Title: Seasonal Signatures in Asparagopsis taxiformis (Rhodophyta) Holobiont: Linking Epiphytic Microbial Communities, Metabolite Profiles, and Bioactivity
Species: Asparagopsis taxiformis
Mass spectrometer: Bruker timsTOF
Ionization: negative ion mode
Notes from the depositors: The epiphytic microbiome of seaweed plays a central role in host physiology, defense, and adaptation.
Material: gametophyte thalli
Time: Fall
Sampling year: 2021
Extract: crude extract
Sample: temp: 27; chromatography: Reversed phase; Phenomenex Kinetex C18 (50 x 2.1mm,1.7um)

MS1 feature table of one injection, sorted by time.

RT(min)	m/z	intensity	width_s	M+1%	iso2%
10.10	977.6418	1.6e3	8	-	-
10.13	165.0411	3.1e3	11	-	-
10.13	642.4769	2.6e3	15	-	-
10.13	657.4617	1.9e3	11	-	-
10.13	819.3121	1.5e3	23	-	-
10.16	328.2858	3.9e3	9	-	-
10.16	689.4878	2.8e3	19	40	-
10.19	481.3022	2.6e3	129	-	-
10.19	722.4224	2.1e3	47	-	-
10.19	688.4671	1.4e3	25	-	-
10.23	767.5293	4.5e3	21	50	-
10.23	335.2959	4.1e3	8	-	-
10.23	550.4469	3.1e3	15	-	-
10.23	411.2571	2.6e3	51	-	-
10.23	332.2904	2.2e3	15	-	-
10.23	807.5282	2.2e3	15	-	-
10.23	626.2706	2.1e3	9	-	-
10.23	907.3753	1.5e3	8	-	-
10.23	463.2735	1.2e3	36	-	-
10.26	774.4919	3.0e3	9	-	-
10.26	611.4897	2.5e3	38	-	-
10.26	833.5452	1.6e3	8	-	-
10.29	311.2954	3.2e3	8	-	-
10.29	859.5575	2.4e3	8	-	-
10.29	708.4064	2.4e3	42	-	-
10.29	391.0208	2.3e3	21	-	-
10.29	214.8350	2.2e3	141	-	-
10.29	681.4777	1.8e3	25	-	-
10.29	646.5145	1.7e3	28	-	-
10.32	405.0370	2.3e3	21	-	-
10.32	828.6207	1.8e3	8	-	-
10.35	332.2948	2.8e3	11	-	-
10.35	489.3801	1.5e3	49	-	-
10.35	805.5799	1.5e3	8	-	-
10.35	689.3174	1.5e3	34	-	-
10.35	688.8531	1.2e3	15	-	-
10.38	647.4569	4.4e3	8	-	-
10.38	392.3113	3.9e3	70	-	-
10.38	696.5236	3.7e3	9	-	-
10.38	447.2354	1.9e3	60	-	-
